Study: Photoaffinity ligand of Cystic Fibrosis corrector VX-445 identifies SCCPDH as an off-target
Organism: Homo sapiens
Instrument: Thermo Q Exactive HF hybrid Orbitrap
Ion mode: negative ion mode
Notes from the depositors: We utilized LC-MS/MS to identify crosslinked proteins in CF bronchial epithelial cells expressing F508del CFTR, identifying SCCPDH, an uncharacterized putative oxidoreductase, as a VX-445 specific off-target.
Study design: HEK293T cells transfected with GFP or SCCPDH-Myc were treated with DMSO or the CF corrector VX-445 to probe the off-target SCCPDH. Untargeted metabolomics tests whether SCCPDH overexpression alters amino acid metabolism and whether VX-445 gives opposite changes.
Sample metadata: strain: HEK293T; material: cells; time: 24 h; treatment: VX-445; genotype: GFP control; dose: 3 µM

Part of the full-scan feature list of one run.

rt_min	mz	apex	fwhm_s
0.32	113.024	6.3e4	2
0.32	207.051	3.1e4	2
0.32	125.024	2.6e4	2
0.34	160.841	1.3e5	59
0.34	162.839	1.2e5	59
0.38	106.041	1.3e5	1
0.49	164.836	3.9e4	58
0.50	106.041	2.0e5	1
0.57	83.025	3.4e4	1
0.59	173.926	3.3e4	53
0.61	106.041	1.9e5	2
0.72	106.041	2.0e5	1
0.74	117.928	3.6e4	68
0.77	106.041	9.7e4	1
0.78	115.920	5.2e4	63
0.78	99.926	3.0e4	65
0.82	106.041	2.2e5	1
0.82	83.025	2.6e4	1
0.83	192.928	6.5e4	73
0.85	106.041	1.2e5	1
0.90	106.040	1.9e5	1
0.98	106.041	1.6e5	1
1.11	106.041	4.8e4	3
1.17	106.041	1.1e5	1
1.18	603.115	2.2e4	3
1.19	485.069	8.3e4	4
1.19	489.278	5.7e4	6
1.19	403.066	5.0e4	4
1.19	589.063	3.3e4	4
1.19	365.024	2.6e4	19
1.20	596.228	1.2e5	4
1.20	313.079	4.1e4	4
1.20	376.056	4.3e4	4
1.20	321.211	2.3e4	4
1.20	825.110	2.2e4	4
1.21	239.060	7.0e4	5
1.21	165.040	6.7e4	4
1.21	597.232	3.2e4	4
1.21	106.041	1.3e5	1
1.21	98.949	1.3e5	4
1.21	473.283	6.4e4	4
1.21	479.214	6.0e4	7
1.21	223.028	3.7e4	4
1.21	208.098	3.4e4	4
1.21	330.046	3.2e4	4
1.21	248.973	2.6e4	4
1.21	195.003	2.4e4	2
1.21	236.999	2.3e4	23
1.21	323.172	2.3e4	3
1.21	465.304	2.1e4	3
1.22	100.946	4.0e4	4
1.22	421.227	3.1e4	4
1.22	301.012	2.8e4	50
1.22	273.017	5.2e4	19
1.22	581.283	2.3e4	5
1.22	307.195	2.2e4	4
1.23	293.180	1.5e5	4
1.23	553.251	5.1e4	6
1.23	297.244	3.8e4	4
1.23	171.831	2.4e4	3
1.23	337.206	2.3e4	4
1.23	255.197	3.7e4	4
1.23	269.212	2.3e4	4
1.24	279.164	4.7e4	4
1.24	299.259	2.2e4	4
1.24	207.139	3.5e4	3
1.24	302.991	2.3e4	4
1.24	241.181	2.2e4	3
1.24	327.254	2.1e4	4
1.24	212.998	2.1e4	11
1.25	167.836	7.3e4	10
1.25	155.143	5.6e4	4
1.25	309.175	5.3e4	4
1.25	249.150	3.2e4	4
1.25	136.862	2.8e4	10
1.25	171.831	2.8e4	4
1.25	465.198	3.9e4	6
1.25	353.201	3.3e4	4
1.25	451.182	3.2e4	7
1.25	247.044	3.1e4	4
1.25	199.805	1.3e5	8
1.25	257.819	9.8e4	6
1.25	417.211	6.9e4	5
1.25	239.129	4.4e4	6
1.25	293.050	3.2e4	4
1.25	283.192	2.3e4	4
1.25	96.960	2.2e4	4
1.26	195.810	2.2e5	7
1.26	435.187	1.9e5	4
1.26	463.219	1.6e5	5
1.26	537.256	1.0e5	6
1.26	213.149	7.1e4	4
1.26	389.182	7.0e4	7
1.26	283.080	5.4e4	4
1.26	423.188	3.9e4	8
1.26	505.266	3.3e4	6
1.26	447.187	2.6e4	10
1.26	244.985	2.4e4	17
1.26	445.208	2.3e4	8
1.26	170.833	2.3e4	11
1.26	227.165	2.2e4	3
1.26	533.006	2.2e4	17
1.26	255.822	1.0e5	6
1.26	391.161	7.4e4	6
1.26	509.224	6.6e4	5
1.26	293.176	6.2e4	5
1.26	253.145	6.0e4	5
1.26	449.203	5.0e4	7
1.26	433.208	3.2e4	8
1.26	491.214	2.9e4	7
1.26	134.894	2.8e4	11
1.26	437.203	2.8e4	10
1.26	271.228	2.7e4	4
1.26	230.987	2.3e4	9
1.26	685.330	2.2e4	4
1.26	152.035	2.1e4	2
1.27	313.165	1.0e5	5
1.27	611.293	4.8e4	6
1.27	285.207	3.7e4	4
1.27	451.219	3.4e4	6
1.27	519.245	2.5e4	8
1.27	525.256	2.4e4	6
1.27	565.251	2.4e4	6
1.27	433.172	2.3e4	5
1.27	313.239	2.2e4	5
1.27	447.224	8.4e4	5
1.27	521.261	6.7e4	6
1.27	239.092	5.0e4	7
1.27	595.298	3.8e4	5
1.27	269.176	2.8e4	4
1.27	538.259	2.7e4	6
1.27	223.020	2.5e4	19
1.27	255.160	2.4e4	4
1.28	144.923	5.2e4	66
1.28	259.816	4.0e4	6
1.28	193.087	3.4e4	5
1.28	345.119	2.5e4	4
1.28	151.112	2.4e4	4
1.28	138.019	1.8e5	4
1.28	241.144	5.3e4	4
1.28	199.134	3.1e4	5
1.28	257.176	3.0e4	5
1.28	549.256	2.3e4	8
1.28	299.186	2.3e4	5
1.28	243.160	8.5e4	5
1.28	211.097	6.9e4	7
1.28	375.166	5.4e4	11
1.28	243.124	5.1e4	14
1.28	435.224	4.6e4	6
1.28	475.219	3.2e4	6
1.28	243.196	2.8e4	4
1.28	283.155	2.5e4	4
1.28	431.192	2.3e4	7
1.28	401.182	2.2e4	5
1.28	183.011	2.1e4	2
1.29	403.197	5.8e4	10
1.29	477.234	4.8e4	8
1.29	431.229	4.2e4	6
1.29	509.261	3.4e4	6
1.29	403.161	3.2e4	7
1.29	271.192	3.1e4	5
1.29	111.044	2.9e4	10
1.29	461.203	2.6e4	7
1.29	387.166	2.3e4	10
1.29	203.002	2.3e4	2
1.29	419.229	2.3e4	6
1.29	373.187	5.0e4	8
1.29	201.802	3.1e4	7
1.29	373.150	2.6e4	8
1.29	314.168	2.3e4	4
1.29	477.198	2.3e4	7
1.29	377.182	2.1e4	9
1.30	183.005	2.3e4	5
1.30	551.033	2.2e4	19
1.30	299.150	5.6e4	7
1.30	113.060	5.2e4	10
1.30	519.026	2.8e4	12
1.30	341.161	2.7e4	7
1.30	315.182	2.5e4	6
1.30	285.171	2.5e4	7
1.30	299.114	2.3e4	6
1.30	507.245	2.2e4	7
1.31	106.041	2.2e5	1
1.31	100.933	1.5e5	58
1.31	99.045	1.1e5	9
1.31	215.165	6.2e4	4
1.31	377.145	4.3e4	6
1.31	185.118	3.7e4	4
1.31	405.177	3.5e4	6
1.31	349.150	3.5e4	5
1.31	363.166	3.1e4	10
1.31	417.177	3.0e4	6
1.31	323.169	2.7e4	4
1.31	505.230	2.5e4	9
1.31	167.107	2.5e4	6
1.31	467.014	2.4e4	18
1.31	171.102	1.5e5	5
1.31	219.030	1.2e5	4
1.31	121.029	1.1e5	3
1.31	215.092	8.9e4	5
1.31	227.129	6.0e4	4
1.31	152.996	4.4e4	28
1.31	144.045	3.6e4	3
1.31	321.018	2.6e4	27
1.31	461.240	2.5e4	10
1.31	132.990	2.3e4	19
1.32	187.007	9.9e4	4
1.32	93.009	6.4e4	4
1.32	347.135	5.3e4	5
1.32	229.144	5.2e4	7
1.32	335.135	4.7e4	4
1.32	283.111	4.1e4	4
1.32	309.153	3.7e4	3
1.32	201.149	2.9e4	4
1.32	435.007	2.7e4	13
1.32	299.026	2.3e4	3
1.32	283.137	2.3e4	3
1.32	97.066	5.2e4	11
1.32	257.103	3.4e4	11
1.32	537.018	2.2e4	19
1.32	367.020	2.2e4	22
1.32	215.129	8.0e4	4
1.32	361.151	6.7e4	6
1.32	169.833	5.8e4	10
1.32	146.054	4.7e4	3
1.32	401.005	4.0e4	19
1.32	245.139	3.1e4	4
1.32	359.171	3.1e4	13
1.32	301.166	2.6e4	6
1.32	501.036	2.5e4	19
1.32	197.003	2.5e4	20
1.32	421.172	2.5e4	8
1.32	321.119	2.3e4	5
1.33	188.986	2.9e4	4
1.33	295.137	2.4e4	4
1.33	95.050	2.1e4	11
1.33	176.998	4.5e4	20
1.33	213.113	4.1e4	6
1.33	319.140	3.7e4	6
1.33	171.832	3.3e4	4
1.33	447.027	2.7e4	20
1.33	291.145	2.1e4	5
1.34	199.097	1.1e5	5
1.34	187.133	5.3e4	4
1.34	333.119	4.9e4	5
1.34	333.018	3.2e4	19
1.34	268.986	3.1e4	10
1.34	139.076	2.9e4	7
1.34	301.129	2.6e4	13
1.34	153.091	2.6e4	9
1.34	202.993	2.5e4	22
1.34	369.035	2.4e4	17
1.34	403.001	2.3e4	13
1.34	435.027	2.1e4	44
1.35	241.108	1.1e5	6
1.35	315.145	4.5e4	7
1.35	127.039	4.3e4	6
1.35	481.229	3.8e4	8
1.35	155.107	3.5e4	5
1.35	415.021	3.4e4	17
1.35	379.161	2.7e4	9
1.35	137.060	2.3e4	9
1.35	346.106	2.2e4	3
1.35	267.006	2.2e4	20
1.35	266.990	2.1e4	16
1.35	213.015	8.9e4	4
1.35	172.991	6.7e4	4
1.35	162.982	3.9e4	17
1.35	194.988	3.3e4	26
1.35	413.005	2.9e4	16
1.35	269.006	2.4e4	21
1.35	379.198	2.4e4	7
1.35	197.082	2.2e4	5
1.35	333.156	9.2e4	5
1.35	407.192	8.3e4	5
1.35	173.118	6.1e4	4
1.35	305.124	5.0e4	5
1.35	433.012	3.5e4	18
1.35	154.992	3.1e4	21
1.35	419.032	3.0e4	17
1.35	286.996	3.0e4	24
1.35	505.011	2.7e4	19
1.35	567.267	2.5e4	4
1.36	185.081	7.4e4	10
1.36	273.135	7.3e4	9
1.36	391.198	6.6e4	7
1.36	155.071	6.3e4	9
1.36	493.229	5.3e4	11
1.36	305.023	3.6e4	19
1.36	483.009	3.1e4	22
1.36	393.177	2.7e4	6
1.36	365.182	2.4e4	5
1.36	353.024	2.3e4	12
1.36	527.015	2.2e4	12
1.36	374.990	2.1e4	10
1.36	201.113	1.2e5	4
1.36	345.156	1.2e5	4
1.36	419.193	1.1e5	10
1.36	92.996	1.1e5	26
1.36	257.140	4.3e4	6
1.36	465.234	3.9e4	8
1.36	347.171	3.5e4	10
1.36	422.328	2.6e4	3
1.36	118.992	2.2e4	16
1.36	326.989	2.1e4	12
1.37	317.124	1.0e5	5
1.37	227.092	4.9e4	5
1.37	271.119	4.4e4	11
1.37	337.029	3.5e4	19
1.37	421.208	2.8e4	9
1.37	385.010	2.4e4	21
1.37	449.239	2.1e4	8
1.37	289.129	9.6e4	6
1.37	317.161	7.9e4	5
1.37	87.009	6.5e4	12
1.37	157.086	3.3e4	8
1.37	394.296	2.5e4	3
1.37	529.031	2.3e4	15
1.37	285.135	2.3e4	10
1.37	180.991	2.2e4	8
1.37	386.990	2.2e4	19
1.38	228.160	8.2e4	3
1.38	304.987	2.5e4	16
1.38	254.990	2.4e4	22
1.38	135.970	5.8e4	4
1.38	108.045	3.2e4	4
1.38	255.124	2.2e4	12
1.39	106.041	2.2e5	1
1.39	239.129	3.0e4	5
1.39	125.096	2.7e4	5
1.40	331.140	4.3e4	6
1.40	169.086	2.5e4	14
1.40	236.096	1.1e5	3
1.40	329.161	3.7e4	11
1.40	395.014	2.3e4	12
1.40	157.871	2.1e4	5
1.42	214.145	6.4e4	4
1.42	159.102	3.7e4	6
1.42	180.878	3.6e4	2
1.42	106.041	1.7e5	2
1.42	172.982	2.7e4	3
1.43	178.880	1.1e5	3
1.43	287.114	3.3e4	6
1.43	160.062	2.6e4	3
1.43	740.548	1.9e5	3
1.43	180.878	5.6e4	2
1.43	249.153	2.8e4	4
1.44	106.040	1.0e5	1
1.44	170.985	7.7e4	3
1.44	255.088	6.5e4	6
1.44	203.092	2.1e4	6
1.44	259.119	8.2e4	12
1.44	215.092	7.5e4	6
1.44	482.176	2.6e4	3
1.45	173.081	1.9e5	6
1.45	225.007	2.9e4	3
1.45	127.076	2.8e4	7
1.45	747.520	2.6e4	4
1.45	251.002	2.6e4	3
1.46	155.873	9.3e4	5
1.46	171.066	5.4e4	9
1.46	261.134	4.5e4	3
1.46	541.014	2.1e4	12
1.46	157.872	3.6e4	3
1.46	750.531	2.6e4	4
1.46	776.547	7.5e4	4
1.46	409.236	4.0e4	4
1.46	513.019	3.4e4	4
1.46	301.121	3.0e4	3
1.46	316.249	2.2e4	3
1.47	371.060	5.5e4	4
1.47	528.274	4.9e4	4
1.47	478.258	4.3e4	3
1.47	802.563	4.1e4	4
1.47	552.274	4.0e4	3
1.47	499.004	3.6e4	4
1.47	566.311	3.1e4	3
1.47	287.084	2.8e4	3
1.47	798.610	2.6e4	6
1.47	509.044	2.5e4	4
1.47	213.077	2.5e4	8
1.47	147.121	2.4e4	3
1.47	534.321	2.2e4	4
1.47	485.338	1.9e5	3
1.47	540.331	8.5e4	4
1.47	572.385	6.6e4	4
1.47	594.342	5.4e4	3
1.47	241.072	4.9e4	4
1.47	481.013	4.9e4	4
1.47	478.294	4.4e4	3
1.47	538.316	4.4e4	3
1.47	459.011	3.5e4	4
1.47	511.183	3.1e4	3
1.47	491.017	3.0e4	4
1.47	434.991	2.9e4	3
1.47	477.038	2.7e4	7
1.47	554.289	2.6e4	3
1.47	714.510	2.5e4	3
1.47	249.078	2.4e4	3
1.48	185.027	2.0e5	4
